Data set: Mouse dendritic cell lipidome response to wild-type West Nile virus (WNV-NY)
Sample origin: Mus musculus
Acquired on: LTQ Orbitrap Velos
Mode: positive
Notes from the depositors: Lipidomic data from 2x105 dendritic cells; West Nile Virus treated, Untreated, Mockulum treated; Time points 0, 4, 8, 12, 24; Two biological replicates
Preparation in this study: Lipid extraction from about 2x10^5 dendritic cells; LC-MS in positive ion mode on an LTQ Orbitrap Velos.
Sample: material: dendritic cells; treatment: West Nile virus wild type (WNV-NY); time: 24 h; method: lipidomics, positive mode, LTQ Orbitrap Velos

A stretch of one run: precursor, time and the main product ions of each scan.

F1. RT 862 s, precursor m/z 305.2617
151.1072=12 175.0915=8 179.2017=25 221.1345=8 233.1530=9 235.2451=9 243.2223=9 245.2013=13 259.2546=13 269.2466=14
273.2184=9 277.2003=7 287.2276=100 288.2053=63

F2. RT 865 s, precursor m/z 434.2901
98.9850=100 147.1180=5 165.0321=4 183.0431=17 208.9550=5 210.9517=20 212.9480=6 229.0039=30 245.0000=5 247.0038=7
379.1010=8 393.1469=5 407.2935=5

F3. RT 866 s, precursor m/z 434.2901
172.1553=34 228.9933=56 319.2421=10 321.1020=23 322.9928=100 324.9358=34 376.2772=10 378.1023=10 379.1558=91 380.2618=12
403.2498=15 407.3482=30 417.3747=64 418.3797=32

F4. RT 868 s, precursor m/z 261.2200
121.0771=4 135.1453=10 147.1376=7 149.1052=12 153.1337=7 159.1867=5 161.1498=8 163.1270=23 173.1889=7 177.1355=9
187.2112=6 233.2064=8 243.2138=100

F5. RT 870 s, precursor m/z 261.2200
121.0777=7 135.0515=10 147.1609=6 149.0786=11 153.0864=9 159.1681=6 161.1270=9 163.1221=22 173.1455=6 175.1715=4
177.0990=12 187.1160=9 233.2552=9 243.2036=100

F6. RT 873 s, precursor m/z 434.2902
216.2204=12 224.1494=11 244.9783=11 280.1731=29 320.9840=44 321.9540=39 322.9234=62 324.8785=17 336.1198=13 377.1630=31
378.0919=100 379.0775=16 416.3660=24 417.2126=59

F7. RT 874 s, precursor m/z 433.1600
215.0662=11 223.0227=9 244.9656=13 279.0544=32 320.9982=42 322.9087=7 335.1772=5 377.1054=100 415.3318=6 416.2737=7

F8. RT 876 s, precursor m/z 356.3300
216.1242=26 217.2174=19 237.2818=22 238.1897=100 266.3119=31 267.9575=21 269.0756=19 292.2115=61 311.2780=41 318.2622=94
321.3494=27 326.2617=19 338.3095=85 339.2433=45

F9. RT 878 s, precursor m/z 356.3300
216.1706=19 237.2204=39 238.1830=50 266.2684=27 282.9494=16 284.2719=19 292.3509=16 296.2159=17 310.3601=13 311.3478=36
318.3634=70 325.9756=11 338.2169=100 339.2997=55

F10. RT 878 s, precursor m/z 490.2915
116.9688=29 195.0377=100 302.2458=5 417.1613=12

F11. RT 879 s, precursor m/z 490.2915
195.0092=100 417.2074=4 430.0819=5 445.3128=12 446.3014=4 455.3346=6 472.5178=10 473.3130=16

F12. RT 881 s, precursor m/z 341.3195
278.2902=5 281.1943=20 296.1987=100 299.1923=17

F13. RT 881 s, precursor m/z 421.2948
107.0639=6 109.0853=11 125.0169=8 135.0211=9 155.0306=26 171.1233=7 172.0959=100 188.0284=22 276.0569=35 305.1813=6
376.1746=58 403.2731=6

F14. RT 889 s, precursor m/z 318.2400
302.2959=100

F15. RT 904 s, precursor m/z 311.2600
203.1454=5 221.1539=14 239.1559=100 257.1563=8 293.2053=20

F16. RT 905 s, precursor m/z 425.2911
309.1454=4 313.1883=5 365.3053=10 369.2082=5 379.3697=15 380.3176=8 389.4502=5 393.2831=6 407.3560=57 408.4320=100

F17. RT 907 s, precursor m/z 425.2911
194.9931=16 251.0199=5 255.1313=5 312.9574=6 325.7147=7 335.2738=7 369.1166=12 379.2715=17 380.3462=21 393.2475=10
397.2597=6 407.2531=54 408.4037=100 409.2263=5

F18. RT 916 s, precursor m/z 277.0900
149.1504=7 161.1651=7 165.1958=5 193.0428=100 203.2197=7 209.1142=6 221.1374=23 231.1683=24 233.1223=58 241.1856=16
242.2186=11 249.1162=25 259.1683=97 260.1913=28

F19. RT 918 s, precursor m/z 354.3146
103.1019=31 165.0918=7 175.1330=28 198.0066=8 266.9344=17 279.2650=6 280.0759=21 281.2280=20 282.2234=100 298.1263=5
308.1488=7 309.2210=13 336.3691=31 337.3391=22

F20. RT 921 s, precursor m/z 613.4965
318.2113=100 355.1655=6 356.0770=6 357.1347=13 358.1173=16 359.0805=5 557.2863=10 595.5009=8 596.3592=11 604.4806=7

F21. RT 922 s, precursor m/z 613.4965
223.0086=5 318.2161=100 319.2447=6 355.0587=10 356.1298=13 357.0425=20 358.0840=16 551.4276=7 557.2924=16 582.3779=6
595.2541=15 596.3624=42 598.4103=8 605.0109=7

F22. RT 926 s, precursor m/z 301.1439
165.1791=11 227.2024=14 229.2042=24 239.2036=11 245.1440=100 255.2674=30 257.3246=8 259.1290=9 265.1325=8 267.2852=13
269.2009=11 273.2701=15 283.2630=97 284.1504=14

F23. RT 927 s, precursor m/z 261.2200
121.1409=5 135.0459=10 147.0590=7 149.0902=15 153.0747=12 159.1202=5 161.1205=9 163.1203=28 173.1078=8 175.1774=5
177.0936=9 187.1506=6 233.2322=9 243.1924=100

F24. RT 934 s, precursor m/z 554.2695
451.5239=15 453.1209=23 462.4036=15 469.5041=23 486.2778=31 494.1890=13 495.5254=16 499.1169=16 509.3999=48 519.4256=51
534.2174=14 536.3101=100 537.5758=42 545.2683=16

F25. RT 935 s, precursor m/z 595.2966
407.1058=5 502.1677=5 537.3160=7 539.1530=100 565.1912=10 577.4037=6 578.3432=6 586.3987=8

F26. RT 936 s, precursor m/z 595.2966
310.2903=5 509.1383=6 535.3348=6 539.1458=100 565.2350=13 577.4061=13 578.1625=10

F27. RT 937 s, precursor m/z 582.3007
195.0432=10 425.1159=100 481.1790=88 526.1877=5

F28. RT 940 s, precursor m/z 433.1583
215.1655=7 223.0124=10 244.9699=11 279.0623=32 320.9882=42 322.8438=6 335.1416=6 377.0816=100 415.3661=7 416.3206=6

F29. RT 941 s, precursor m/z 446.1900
241.1910=14 335.1914=13 353.2059=9 361.1312=14 417.1856=100

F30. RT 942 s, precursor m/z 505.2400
165.0327=2 217.1006=33 218.1040=26 219.1053=13 313.1212=3 353.1912=3 354.1941=5 355.1961=8 369.1855=9 373.2087=2
448.1764=16 449.1798=47 505.2431=100

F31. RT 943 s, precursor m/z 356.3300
94.1005=11 131.0518=12 135.1180=16 154.8635=12 285.0100=32 286.0122=100 287.0097=34 318.2449=21 326.0485=15 329.1343=18
334.7696=12

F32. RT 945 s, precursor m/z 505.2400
355.2295=5 369.2459=5 448.2222=25 449.2278=100 450.1554=7 487.4277=5 488.4176=5

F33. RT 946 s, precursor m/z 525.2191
393.1962=14 438.3004=4 469.1177=100 470.1630=12 494.9655=7 507.4337=19 508.4271=11 516.5063=14

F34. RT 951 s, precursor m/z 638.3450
147.1183=12 148.1206=4 239.0480=7 240.0529=5 337.0266=36 338.0294=22 393.0900=42 394.0932=31 469.1204=8 470.1250=17
525.1859=22 526.1874=75 581.2490=13 582.2507=100

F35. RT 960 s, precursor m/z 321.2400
147.0218=2 165.0325=1 289.2287=1 321.2421=100

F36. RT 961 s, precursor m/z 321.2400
146.9764=8 223.1381=9 233.1922=7 235.1632=8 241.0692=6 247.1615=8 265.0714=15 275.2733=14 279.2124=7 285.2436=14
289.2302=15 293.1500=6 303.1642=100 304.2003=28

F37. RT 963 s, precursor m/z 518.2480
417.2678=6 445.2728=6 455.4213=35 458.2935=7 462.3147=8 463.1507=7 473.2751=36 482.3247=7 483.3873=9 500.4813=55
501.3738=100 502.0999=9 507.0139=6 509.7584=13

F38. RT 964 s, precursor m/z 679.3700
323.3778=7 361.3013=5 366.3316=7 375.4012=9 450.2667=4 549.5031=9 550.3770=6 560.4421=4 568.3401=8 587.3696=8
603.6183=6 636.7973=9 661.6101=32 662.4415=100

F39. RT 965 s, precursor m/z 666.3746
215.1444=7 223.0533=19 271.2076=10 279.1163=21 335.1796=10 433.1572=28 453.1260=21 509.1888=55 565.2520=6 621.3143=100

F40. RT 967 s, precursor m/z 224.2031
108.9912=4 127.9676=10 146.1145=9 152.0907=12 165.1943=4 167.0157=6 189.1032=39 191.9633=9 196.0114=4 206.1995=100
207.1786=95 208.0260=29 224.1994=6

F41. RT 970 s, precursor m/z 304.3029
91.1166=4 212.2430=31 258.1102=2 286.2701=8 287.2920=4 304.2996=100

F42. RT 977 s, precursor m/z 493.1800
369.1607=100 393.0623=89 437.0749=25 449.1374=58

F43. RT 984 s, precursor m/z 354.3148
103.0260=100 159.9908=8 175.1675=36 249.0860=13 267.0227=18 280.3123=37 282.2592=7 296.2144=43 298.1764=10 309.2962=72
318.3941=20 319.3145=17 336.2263=74 337.2743=73

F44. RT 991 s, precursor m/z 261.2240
135.0457=5 147.1089=5 149.0914=10 159.1377=5 163.0921=14 173.1531=6 175.1211=10 177.1478=6 187.1533=4 233.1940=14
243.1843=100

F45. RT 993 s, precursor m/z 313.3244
142.0953=100 172.1449=82 183.0825=5 184.1619=9 205.1974=7 223.1949=17 241.1953=50 253.2516=6 259.1510=4 278.2643=7
285.0426=4 295.2502=50 296.2827=25

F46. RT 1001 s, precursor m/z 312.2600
183.0216=100 239.1700=7 240.1627=34 277.1651=14 294.2156=35 295.1364=35

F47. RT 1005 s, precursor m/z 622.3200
147.1179=3 189.1648=1 239.0479=1 244.9991=2 271.2060=1 272.2119=1 295.1122=1 321.0291=1 377.0941=2 433.1572=21
434.1605=13 509.1914=1 510.1954=1 622.3185=100

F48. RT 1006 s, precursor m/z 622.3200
241.1372=4 242.2162=6 271.1190=9 272.2356=10 335.2531=8 336.1487=14 433.1360=19 434.1241=9 509.2021=13 510.2165=33
565.2473=19 566.2646=100 577.2607=6 622.3264=42

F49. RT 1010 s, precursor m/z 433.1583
215.1046=8 222.9790=11 226.9803=5 244.9138=16 279.0197=38 320.9547=38 322.9080=7 335.2396=9 377.0368=100 378.0304=5
415.2304=9 416.2238=4 433.1603=36

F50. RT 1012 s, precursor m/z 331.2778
174.9720=20 177.1251=14 252.9953=47 254.1380=13 255.0336=28 259.2196=20 261.1382=18 271.1966=17 275.1898=28 285.2144=19
295.1933=14 313.2247=100 314.3029=42 315.2028=17

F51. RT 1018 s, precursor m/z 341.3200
279.2319=5 281.2502=9 285.2098=5 295.3331=5 296.2195=100 297.0144=5 299.1326=6 323.1785=25 324.2887=23

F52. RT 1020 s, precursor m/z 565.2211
120.9832=19 179.0495=19 215.1442=13 223.0535=15 271.2076=17 279.1176=22 282.2809=16 299.3067=7 310.3126=18 327.3374=9
409.0659=100 453.1266=12 465.1296=24 509.1885=23

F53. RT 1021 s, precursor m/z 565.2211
465.0821=44 509.1642=22 533.1611=100 548.1982=5

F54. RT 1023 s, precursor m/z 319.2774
133.0883=20 151.0286=100 245.1608=6 257.3173=17 263.1649=13 273.1897=8 274.2689=6 275.0670=4 277.2082=11 287.2664=9
291.2919=5 301.2099=60 302.2892=10

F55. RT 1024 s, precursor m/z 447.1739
176.9540=29 215.0866=14 223.0213=7 241.1282=28 258.9857=10 271.2182=14 279.0674=15 335.0840=55 361.1099=29 391.0979=100
417.1364=49 418.1865=6 429.2342=6 431.1669=6

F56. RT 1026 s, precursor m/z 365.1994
195.1535=9 267.0991=28 275.2547=7 293.2152=9 301.0803=7 305.1311=7 319.3023=18 320.2607=15 329.3304=18 333.2049=11
337.2994=8 347.2361=100 348.2839=15 349.1616=14

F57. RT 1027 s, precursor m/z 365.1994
199.0865=12 267.1214=30 281.3163=12 293.2705=12 305.2855=22 309.2277=24 319.2274=23 320.2842=15 333.3360=18 337.3178=13
346.3873=12 347.2532=100 348.3684=21 349.1239=7

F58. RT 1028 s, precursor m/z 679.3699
350.2734=37 366.2092=39 418.3340=33 519.4340=33 545.3793=44 573.1608=32 578.4274=46 591.2563=32 603.8280=53 632.2556=33
657.0916=34 661.7054=100 662.5691=100 670.0032=40

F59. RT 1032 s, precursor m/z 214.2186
88.1223=7 102.0904=12 114.0756=6 116.1394=14 140.9753=8 153.9826=9 158.0269=98 168.0616=6 172.0275=12 178.1216=21
179.1419=11 182.1235=15 186.2150=19 196.1374=100

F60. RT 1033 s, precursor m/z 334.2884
107.0493=12 119.9369=10 159.0817=67 220.1307=8 223.0536=100 240.8494=10 241.0647=72 259.1249=17 278.2136=35 305.0358=20
316.2628=25 317.2497=72 317.8446=10 317.9650=8
